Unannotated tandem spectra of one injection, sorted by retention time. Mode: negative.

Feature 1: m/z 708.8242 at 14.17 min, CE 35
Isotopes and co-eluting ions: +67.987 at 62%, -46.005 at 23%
m/z | intensidade
---: | ---:
164.927 | 999
174.956 | 646
194.213 | 357
232.914 | 344
399.405 | 273
504.413 | 310
557.957 | 260
604.447 | 308

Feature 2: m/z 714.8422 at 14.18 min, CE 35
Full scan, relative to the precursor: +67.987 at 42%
m/z | intensidade
---: | ---:
87.052 | 713
102.918 | 768
102.956 | 970
272.315 | 868
341.692 | 787
355.723 | 755
374.908 | 999
472.757 | 764
476.477 | 794
497.998 | 910

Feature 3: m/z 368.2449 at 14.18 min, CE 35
m/z | intensidade
---: | ---:
65.892 | 314
102.965 | 325
186.165 | 370
191.776 | 336
224.076 | 811
255.313 | 421
296.097 | 518
324.092 | 999

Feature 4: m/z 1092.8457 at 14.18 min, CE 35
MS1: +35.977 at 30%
m/z | intensidade
---: | ---:
105.044 | 809
106.997 | 464
121.012 | 636
129.991 | 790
142.143 | 611
145.089 | 711
220.088 | 877
239.245 | 872
312.080 | 908
474.750 | 999
671.177 | 980
695.896 | 897
727.133 | 876
755.868 | 975

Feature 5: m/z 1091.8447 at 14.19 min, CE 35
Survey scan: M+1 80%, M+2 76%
m/z | intensidade
---: | ---:
105.075 | 601
112.131 | 681
238.997 | 855
252.833 | 765
311.359 | 783
420.982 | 858
452.375 | 935
641.784 | 851
808.869 | 999
996.053 | 921
1068.802 | 892

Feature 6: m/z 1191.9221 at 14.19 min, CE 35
m/z | intensidade
---: | ---:
123.070 | 87
142.022 | 81
163.080 | 102
167.808 | 95
168.924 | 91
250.903 | 107
251.985 | 135
284.774 | 107
300.309 | 98
311.254 | 126
317.998 | 115
343.835 | 114
371.217 | 118
381.016 | 128
441.031 | 119
745.409 | 129
997.789 | 211
1013.819 | 999
1055.866 | 773

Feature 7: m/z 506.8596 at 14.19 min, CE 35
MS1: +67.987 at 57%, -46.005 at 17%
m/z | intensidade
---: | ---:
145.085 | 269
153.087 | 293
166.923 | 999
174.955 | 571
246.888 | 267
294.098 | 244
328.784 | 219
339.151 | 255
497.347 | 241

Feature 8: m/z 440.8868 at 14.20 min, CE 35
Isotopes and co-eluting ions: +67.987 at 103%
m/z | intensidade
---: | ---:
75.886 | 60
146.960 | 346
174.955 | 999
304.913 | 900
340.139 | 67
369.730 | 64
403.347 | 64
406.396 | 59

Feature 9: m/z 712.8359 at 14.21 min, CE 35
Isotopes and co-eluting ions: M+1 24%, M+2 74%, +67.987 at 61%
m/z | intensidade
---: | ---:
87.121 | 216
88.067 | 216
109.851 | 211
174.956 | 581
202.867 | 224
304.914 | 999
323.753 | 203
345.660 | 241
406.207 | 225
417.999 | 227
440.889 | 414
461.015 | 214
638.981 | 245
639.754 | 227
649.373 | 218

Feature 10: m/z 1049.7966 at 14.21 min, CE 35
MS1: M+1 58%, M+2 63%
m/z | intensidade
---: | ---:
105.006 | 634
147.874 | 731
154.943 | 681
181.843 | 630
182.130 | 804
208.884 | 788
222.815 | 858
283.315 | 779
284.242 | 899
312.735 | 892
487.946 | 999
690.159 | 878
786.487 | 988

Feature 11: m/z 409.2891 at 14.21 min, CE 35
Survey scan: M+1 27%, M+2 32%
m/z | intensidade
---: | ---:
181.176 | 999
303.924 | 918
304.982 | 938
400.260 | 872

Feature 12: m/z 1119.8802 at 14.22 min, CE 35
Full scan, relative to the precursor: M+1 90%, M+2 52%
m/z | intensidade
---: | ---:
120.924 | 32
122.029 | 26
350.161 | 49
386.354 | 42
483.438 | 42
657.923 | 44
685.191 | 46
693.697 | 44
876.734 | 49
941.781 | 999
965.801 | 50
1055.873 | 51

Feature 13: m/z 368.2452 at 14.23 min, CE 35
m/z | intensidade
---: | ---:
75.709 | 98
92.214 | 94
101.299 | 118
103.359 | 92
173.400 | 225
173.409 | 999
224.076 | 179
237.430 | 113
280.417 | 105
326.110 | 114

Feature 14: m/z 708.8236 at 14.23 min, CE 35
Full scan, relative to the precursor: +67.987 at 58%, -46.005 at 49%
m/z | intensidade
---: | ---:
119.044 | 384
160.841 | 449
164.928 | 927
174.956 | 999
192.083 | 363
195.855 | 389
200.800 | 358
232.915 | 557
265.132 | 484
274.757 | 429
308.123 | 422
362.715 | 410
429.656 | 455
525.631 | 387

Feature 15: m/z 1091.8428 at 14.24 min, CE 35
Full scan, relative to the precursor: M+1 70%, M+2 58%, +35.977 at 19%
m/z | intensidade
---: | ---:
116.103 | 525
129.028 | 551
129.034 | 608
185.204 | 698
278.854 | 745
516.255 | 999
592.654 | 952
598.731 | 891
897.684 | 993

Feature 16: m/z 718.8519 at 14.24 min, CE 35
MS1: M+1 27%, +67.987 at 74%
m/z | intensidade
---: | ---:
97.992 | 227
114.087 | 261
145.128 | 269
148.152 | 241
165.946 | 278
174.956 | 999
242.943 | 542
310.931 | 545
349.309 | 262
378.918 | 476
581.158 | 264
584.355 | 262
688.208 | 271
698.026 | 280

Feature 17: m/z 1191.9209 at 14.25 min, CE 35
m/z | intensidade
---: | ---:
111.131 | 111
136.096 | 99
150.041 | 119
151.998 | 120
157.082 | 121
295.125 | 141
295.307 | 129
310.282 | 139
313.035 | 147
363.771 | 133
494.706 | 159
665.919 | 183
693.092 | 149
997.791 | 369
1013.819 | 999
1055.866 | 882

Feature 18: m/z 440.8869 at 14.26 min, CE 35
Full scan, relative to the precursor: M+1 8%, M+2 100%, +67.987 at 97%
m/z | intensidade
---: | ---:
75.015 | 64
146.960 | 317
174.955 | 999
304.913 | 768
307.100 | 82
432.431 | 64

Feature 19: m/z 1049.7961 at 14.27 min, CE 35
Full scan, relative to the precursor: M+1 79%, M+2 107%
m/z | intensidade
---: | ---:
103.035 | 444
105.031 | 505
107.088 | 509
107.997 | 510
110.112 | 442
194.128 | 695
217.044 | 675
221.191 | 844
382.793 | 999
420.716 | 879
467.655 | 829
487.727 | 888
543.001 | 767
623.997 | 826
658.011 | 951

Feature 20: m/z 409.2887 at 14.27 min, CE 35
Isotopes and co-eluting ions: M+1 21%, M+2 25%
m/z | intensidade
---: | ---:
81.233 | 92
88.285 | 77
105.434 | 78
109.291 | 77
137.800 | 80
173.408 | 999
296.246 | 95
329.108 | 92
367.308 | 89

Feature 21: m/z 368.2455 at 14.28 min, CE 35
m/z | intensidade
---: | ---:
84.997 | 312
130.046 | 316
141.054 | 295
143.048 | 300
158.816 | 271
158.850 | 288
169.076 | 275
221.994 | 270
224.076 | 441
296.096 | 477
324.092 | 999

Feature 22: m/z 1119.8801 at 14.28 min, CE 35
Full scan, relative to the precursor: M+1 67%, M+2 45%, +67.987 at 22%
m/z | intensidade
---: | ---:
106.956 | 31
146.843 | 50
167.118 | 43
258.902 | 50
290.873 | 64
488.888 | 55
491.797 | 49
911.692 | 55
941.780 | 999
961.688 | 52
1055.862 | 118

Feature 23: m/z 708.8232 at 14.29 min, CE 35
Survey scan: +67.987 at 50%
m/z | intensidade
---: | ---:
95.985 | 353
110.065 | 299
118.937 | 313
146.849 | 330
150.107 | 285
163.912 | 306
164.928 | 999
174.956 | 880
197.844 | 385
203.007 | 336
232.914 | 488
242.944 | 566
243.245 | 357
300.902 | 722
368.889 | 747
506.257 | 373
700.874 | 360

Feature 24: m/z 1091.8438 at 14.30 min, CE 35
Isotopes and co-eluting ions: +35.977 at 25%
m/z | intensidade
---: | ---:
147.892 | 702
310.297 | 764
349.762 | 800
734.605 | 857
770.889 | 825
846.460 | 862
949.249 | 899
991.442 | 757
1085.707 | 999

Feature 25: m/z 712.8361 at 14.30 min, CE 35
m/z | intensidade
---: | ---:
145.193 | 210
167.003 | 231
174.949 | 254
174.956 | 762
192.933 | 240
289.168 | 268
304.914 | 999
440.888 | 266
448.786 | 257
603.087 | 243
707.039 | 275

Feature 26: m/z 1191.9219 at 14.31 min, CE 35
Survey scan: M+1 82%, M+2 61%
m/z | intensidade
---: | ---:
148.164 | 118
176.947 | 115
177.174 | 121
180.883 | 126
264.904 | 126
346.827 | 121
425.461 | 171
523.974 | 151
945.210 | 176
1013.820 | 999
1055.868 | 903

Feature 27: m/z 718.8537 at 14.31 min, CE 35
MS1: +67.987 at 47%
m/z | intensidade
---: | ---:
174.956 | 999
194.165 | 151
230.102 | 185
242.944 | 478
279.872 | 171
310.931 | 452
315.787 | 147
378.917 | 324
469.298 | 169
672.363 | 177

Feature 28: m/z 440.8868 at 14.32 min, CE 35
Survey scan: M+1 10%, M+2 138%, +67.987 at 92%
m/z | intensidade
---: | ---:
146.960 | 318
174.955 | 999
277.065 | 78
304.912 | 884
341.747 | 61

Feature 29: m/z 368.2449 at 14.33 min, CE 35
m/z | intensidade
---: | ---:
75.085 | 437
94.859 | 488
105.086 | 563
118.139 | 536
150.923 | 482
296.097 | 903
324.091 | 999

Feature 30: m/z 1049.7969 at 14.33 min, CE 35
m/z | intensidade
---: | ---:
162.820 | 747
187.882 | 612
255.134 | 888
331.388 | 999
546.827 | 807
812.553 | 837
934.594 | 969
974.482 | 818

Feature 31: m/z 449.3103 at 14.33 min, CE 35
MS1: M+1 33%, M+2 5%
m/z | intensidade
---: | ---:
92.925 | 999
93.905 | 917
305.296 | 909

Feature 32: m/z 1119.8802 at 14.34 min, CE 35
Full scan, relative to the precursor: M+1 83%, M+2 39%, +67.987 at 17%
m/z | intensidade
---: | ---:
117.104 | 27
404.925 | 40
526.810 | 36
591.812 | 42
931.546 | 39
941.780 | 999
1055.864 | 112

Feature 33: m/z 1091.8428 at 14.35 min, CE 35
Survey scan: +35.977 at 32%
m/z | intensidade
---: | ---:
104.887 | 551
105.041 | 693
115.987 | 554
126.070 | 618
190.016 | 674
414.422 | 805
458.427 | 770
712.156 | 971
727.595 | 841
822.382 | 864
912.954 | 960
1076.038 | 999

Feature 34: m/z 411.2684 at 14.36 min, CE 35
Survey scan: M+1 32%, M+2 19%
m/z | intensidade
---: | ---:
78.918 | 377
79.292 | 151
97.395 | 140
100.712 | 176
112.517 | 137
138.838 | 157
173.408 | 999

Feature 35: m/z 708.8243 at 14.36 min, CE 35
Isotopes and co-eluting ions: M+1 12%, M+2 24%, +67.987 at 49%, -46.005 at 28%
m/z | intensidade
---: | ---:
81.066 | 331
125.894 | 393
164.928 | 707
174.956 | 999
182.850 | 442
232.915 | 632
267.877 | 410
300.901 | 397
368.890 | 561

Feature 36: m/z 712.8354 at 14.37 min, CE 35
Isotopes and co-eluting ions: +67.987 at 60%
m/z | intensidade
---: | ---:
105.032 | 366
114.942 | 180
174.956 | 628
211.148 | 239
237.077 | 196
285.749 | 229
304.915 | 999
372.901 | 363
440.888 | 233
694.412 | 200

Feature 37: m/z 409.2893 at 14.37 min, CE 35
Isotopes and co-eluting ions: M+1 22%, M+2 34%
m/z | intensidade
---: | ---:
110.003 | 933
288.856 | 932
304.137 | 925
335.169 | 913
341.240 | 999

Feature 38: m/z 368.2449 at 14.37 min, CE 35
m/z | intensidade
---: | ---:
85.002 | 399
105.024 | 436
165.977 | 468
182.919 | 381
199.044 | 557
224.076 | 659
257.932 | 385
263.839 | 347
269.229 | 464
296.096 | 910
309.242 | 370
324.092 | 999
339.207 | 411

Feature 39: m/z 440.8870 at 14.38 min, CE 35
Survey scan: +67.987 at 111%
m/z | intensidade
---: | ---:
69.084 | 74
80.100 | 89
146.960 | 291
174.955 | 999
256.147 | 78
304.913 | 805
398.917 | 76
422.017 | 71

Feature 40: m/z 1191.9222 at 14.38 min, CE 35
m/z | intensidade
---: | ---:
117.914 | 110
210.095 | 208
398.792 | 177
806.201 | 235
872.954 | 230
911.822 | 170
916.600 | 200
938.778 | 185
968.385 | 201
1014.823 | 999
1055.868 | 195
1056.873 | 947

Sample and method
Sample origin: Homo sapiens
Instrument: Obitrap ID-X Tribrid
Method: HILIC, negative ESI, metabolomics
Decomposition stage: Fresh
Time: 2-10 days (fresh, pre-placement)
Clinical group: deceased body donor
Material: tibial bone
Study: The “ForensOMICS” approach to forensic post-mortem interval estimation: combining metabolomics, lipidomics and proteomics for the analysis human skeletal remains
